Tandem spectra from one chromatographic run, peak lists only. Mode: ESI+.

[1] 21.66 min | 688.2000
343.0143/100%
361.0251/70%
357.0672/68%
221.0839/46%
344.0154/43%
149.0444/42%
223.0795/37%
341.0173/36%
345.0130/36%
431.0873/35%
342.0169/32%
359.0359/28%
359.0500/28%
433.0855/27%
363.0225/26%
362.0257/26%
358.0676/25%
360.0291/25%

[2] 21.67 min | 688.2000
431.0547/100%
433.0448/88%
432.0493/71%
430.0732/28%
357.0188/23%
429.0503/16%
342.9965/13%
358.1032/12%
359.1499/11%
356.0628/8%
343.9764/8%
345.0028/7%
355.0365/6%
340.9883/5%
342.1515/5%
449.2192/5%
361.0296/4%
670.8350/4%

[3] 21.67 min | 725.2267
707.4165/100%
708.4625/43%
637.4386/27%
521.2316/20%
681.2620/20%
717.1526/18%
378.0313/18%
554.1913/14%
630.3876/11%
541.2754/11%
667.2502/11%
613.5306/11%
631.2203/11%
639.8049/10%
501.3510/10%
688.9351/10%
649.9328/10%
413.2360/9%

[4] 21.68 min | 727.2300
669.3910/100%
710.5873/88%
708.7966/73%
709.6498/60%
667.6209/40%
683.7544/38%
540.3688/37%
642.3529/36%
279.2312/26%
405.3734/25%
639.6821/24%
627.2460/24%
718.5147/24%
414.2715/21%
643.6096/20%
551.5351/20%
713.5937/18%
221.0502/18%

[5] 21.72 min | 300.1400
282.2191/100%
240.2180/52%
168.0047/32%
283.2556/32%
264.1025/31%
265.2629/29%
241.2300/21%
102.0842/18%
253.1742/16%
98.0865/11%
141.0299/5%
213.0920/5%
210.1121/5%
256.2076/4%
196.2505/4%
165.2056/4%
182.1089/4%
83.0269/3%

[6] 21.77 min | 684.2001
341.0170/100%
355.0692/67%
359.0278/63%
221.0840/45%
429.0878/36%
225.0425/25%
149.0446/25%
281.0507/17%
285.0092/16%
400.9834/15%
299.0608/12%
239.0946/11%
147.0654/10%
207.0320/10%
266.9983/9%
475.0024/7%
223.0632/6%
418.9949/4%

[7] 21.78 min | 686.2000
343.0144/100%
341.0168/99%
357.0669/72%
221.0841/72%
361.0253/65%
359.0274/63%
355.0687/58%
431.0859/55%
342.0173/54%
149.0446/51%
225.0425/45%
356.0696/40%
360.0284/31%
281.0508/25%
223.0792/24%
429.0873/24%
285.0095/23%
402.9818/23%

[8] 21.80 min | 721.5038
661.5029/100%
703.4886/57%
704.3974/47%
636.2039/45%
702.5630/30%
694.7006/27%
643.6310/20%
663.3645/20%
662.3941/19%
675.6650/19%
685.6523/19%
636.8951/16%
658.2125/16%
585.1223/15%
665.4341/14%
647.3878/12%
591.4721/11%
311.1917/10%

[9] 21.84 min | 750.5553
732.6229/100%
707.6133/90%
663.4047/82%
690.6031/51%
666.0836/46%
733.6720/46%
692.4587/42%
665.1539/35%
731.6579/33%
714.9452/29%
687.6118/22%
691.5357/20%
607.3900/20%
715.6909/20%
719.7549/19%
661.8163/18%
708.6297/17%
614.3229/16%

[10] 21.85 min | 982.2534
445.0915/100%
355.1102/100%
371.0328/94%
429.1378/62%
280.9896/56%
341.0325/51%
964.8238/27%
963.7554/24%
267.0450/24%
519.1035/19%
359.0408/15%
299.0624/13%
325.0604/12%
503.1437/12%
893.9173/10%
297.0397/10%
251.0164/9%
922.1868/9%

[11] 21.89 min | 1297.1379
1262.9401/100%
1248.9648/26%
1264.7959/17%
1174.9753/17%
1160.8129/3%
1174.2034/3%
1247.8724/1%
1208.0181/1%
1191.2266/1%
1265.7699/1%
1280.8309/1%
1173.4104/1%

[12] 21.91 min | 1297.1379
1261.9015/100%
1247.9288/23%
1173.8743/20%
1263.8921/12%
1190.0370/3%
1172.9174/3%
1206.9730/2%
1262.8918/2%
1159.9817/2%
1280.1378/1%
1085.9438/1%
1279.2338/1%

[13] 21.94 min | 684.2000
341.0169/100%
359.0277/68%
355.0692/67%
221.0839/48%
429.0876/40%
149.0446/27%
225.0424/27%
281.0507/20%
400.9835/17%
285.0092/16%
239.0945/13%
299.0608/12%
207.0318/10%
266.9983/10%
147.0653/9%
475.0024/8%
223.0632/6%
418.9937/4%

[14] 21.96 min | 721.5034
661.4927/100%
703.6488/92%
704.6675/63%
636.3784/44%
702.8389/25%
706.3494/21%
637.1448/20%
685.5043/20%
658.6866/17%
663.5076/16%
662.8173/15%
477.4227/15%
643.4481/14%
591.6307/13%
647.5234/13%
687.4271/12%
674.4352/12%
676.7632/11%

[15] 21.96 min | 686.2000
431.0853/100%
343.0145/89%
357.0666/79%
341.0164/78%
355.0688/70%
221.0839/64%
361.0250/61%
342.0168/50%
359.0269/48%
356.0694/38%
429.0872/37%
430.0887/32%
225.0423/29%
149.0445/27%
360.0292/26%
281.0510/21%
223.0781/18%
147.0651/18%

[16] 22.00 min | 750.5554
663.3392/100%
665.0255/80%
732.5986/74%
687.1044/39%
690.5581/38%
692.3854/37%
731.7906/32%
714.8330/25%
715.6269/25%
733.5766/25%
662.6602/24%
689.8310/22%
704.4925/18%
561.4293/16%
643.2163/15%
666.0330/14%
691.6832/13%
727.6384/12%

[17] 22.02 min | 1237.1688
1188.9731/100%
1203.0959/59%
1100.9766/38%
1204.9877/33%
1115.1835/19%
1202.2742/12%
1026.9896/7%
1221.1711/6%
1099.9711/5%
1114.5735/5%
1013.0025/4%
1131.0851/3%
1220.3352/3%
1189.7816/2%
1237.1680/2%
1205.6599/2%
1041.1135/2%
1099.1250/2%

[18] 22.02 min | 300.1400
283.1613/100%
282.0989/77%
239.9866/35%
128.0652/12%
215.0933/11%
258.0525/11%
194.1399/11%
223.1661/11%
156.9135/9%
238.0893/7%
212.0296/7%
226.2623/7%
265.1952/7%
169.9866/7%
136.9634/6%
177.0971/6%
245.0478/6%
188.0014/5%

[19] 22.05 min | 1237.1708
1187.8763/100%
1201.9819/65%
1099.8619/39%
1203.9962/31%
1114.0548/22%
1099.0366/12%
1201.3323/7%
1220.0795/7%
1203.1779/7%
1025.9600/7%
1112.9053/4%
1129.9508/4%
1222.2172/4%
1011.8109/3%
1188.6650/3%
965.8697/2%
326.9930/2%
1219.1774/2%

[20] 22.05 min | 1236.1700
1186.9434/100%
1201.0009/56%
1098.8290/44%
1202.9460/28%
1112.9093/27%
1200.3984/14%
1024.9271/7%
1219.0811/5%
1202.0254/4%
1010.9240/4%
1129.0511/3%
936.9670/3%
964.9698/2%
950.9662/2%
890.9937/2%
1162.9641/2%
1218.3417/2%
986.6823/1%

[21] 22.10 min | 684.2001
341.0172/100%
355.0693/64%
359.0281/63%
221.0841/43%
429.0879/37%
149.0446/27%
225.0426/23%
281.0508/18%
285.0093/15%
400.9840/14%
239.0948/13%
299.0612/11%
207.0321/10%
147.0654/10%
266.9987/9%
475.0028/7%
223.0636/5%
418.9942/4%

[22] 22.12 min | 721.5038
661.3737/100%
703.5330/77%
704.4827/55%
685.6313/33%
636.3425/27%
702.5706/26%
465.3054/25%
591.3137/23%
694.5328/18%
663.4038/16%
647.4453/15%
658.4085/14%
665.2756/13%
633.4000/11%
686.5828/9%
677.0422/8%
181.1446/8%
341.1559/8%

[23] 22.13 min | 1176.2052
1088.9124/100%
1130.6720/85%
1044.6526/78%
1144.1951/70%
1140.9678/68%
932.8860/65%
1141.9500/63%
1054.0896/55%
1092.1946/52%
1145.1725/48%
877.8151/46%
1160.1117/46%
1148.3655/45%
1139.4692/42%
1012.8732/42%
815.6826/41%
858.9529/40%
1128.1754/39%

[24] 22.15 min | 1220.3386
1186.2990/100%
1185.4645/96%
429.1893/73%
355.0015/60%
341.0676/45%
325.2366/32%
430.1204/32%
415.8820/31%
1202.8389/28%
1204.0734/27%
1162.8185/26%
445.9350/25%
503.2350/22%
356.1012/21%
504.1437/20%
1184.4423/19%
1169.7844/19%
948.1742/18%

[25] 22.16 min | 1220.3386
1185.0804/100%
429.0807/43%
355.0491/38%
503.0722/30%
371.1636/18%
281.0215/18%
1156.7485/13%
445.0771/13%
373.0883/12%
1184.1051/11%
889.3492/11%
1185.6995/10%
1166.8922/9%
850.7339/9%
1064.0562/8%
1197.9504/7%
1187.8418/7%
779.6401/7%

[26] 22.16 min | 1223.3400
1188.0671/100%
1187.2704/34%
429.0496/32%
355.0257/22%
357.0191/22%
504.5281/16%
341.0388/13%
948.4653/13%
446.9239/12%
372.2017/10%
505.2386/10%
503.0831/10%
1205.8284/9%
431.1618/8%
1087.3313/7%
506.2908/7%
373.3678/7%
341.9439/7%

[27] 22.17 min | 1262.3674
1174.9310/100%
1173.4268/42%
1202.6331/37%
360.1221/29%
889.8967/28%
1244.8569/27%
1218.6824/24%
788.9795/23%
853.5716/22%
877.8908/21%
1101.1290/21%
1231.8053/19%
837.7269/16%
1031.9762/16%
1221.8267/15%
1069.3590/15%
1212.6359/14%
1201.7489/13%

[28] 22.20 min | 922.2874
355.0691/100%
341.0168/46%
285.0089/35%
281.0504/34%
359.0277/31%
299.0609/22%
266.9984/21%
149.0444/13%
223.0634/12%
429.0872/11%
225.0419/9%
371.1001/5%
415.0341/5%
147.0650/4%
207.0323/4%
221.0836/4%
324.9874/2%
326.9656/2%

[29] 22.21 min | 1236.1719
1187.9834/100%
1129.9813/55%
1113.9757/45%
1202.1844/36%
1100.0112/36%
1204.1122/23%
1219.9972/17%
1025.9017/12%
1128.8917/12%
1187.2363/10%
1218.9657/7%
1131.0439/4%
1153.6473/3%
1011.9608/3%
1188.7751/3%
1112.2146/2%
1201.1495/2%
1203.3717/2%

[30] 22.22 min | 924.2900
355.0688/100%
357.0670/59%
356.0693/44%
285.0086/42%
341.0166/35%
281.0503/33%
343.0147/22%
266.9990/21%
299.0610/21%
359.0290/20%
342.0175/19%
361.0250/14%
149.0444/12%
225.0423/12%
286.0126/11%
282.0498/9%
287.0088/8%
300.0606/8%

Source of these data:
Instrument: LTQ Velos ETD
Study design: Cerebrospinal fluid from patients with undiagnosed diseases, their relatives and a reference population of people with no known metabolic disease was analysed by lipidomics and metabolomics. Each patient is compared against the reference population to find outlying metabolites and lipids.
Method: LC-MS/MS lipidomics, positive mode
Run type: blank
Dataset: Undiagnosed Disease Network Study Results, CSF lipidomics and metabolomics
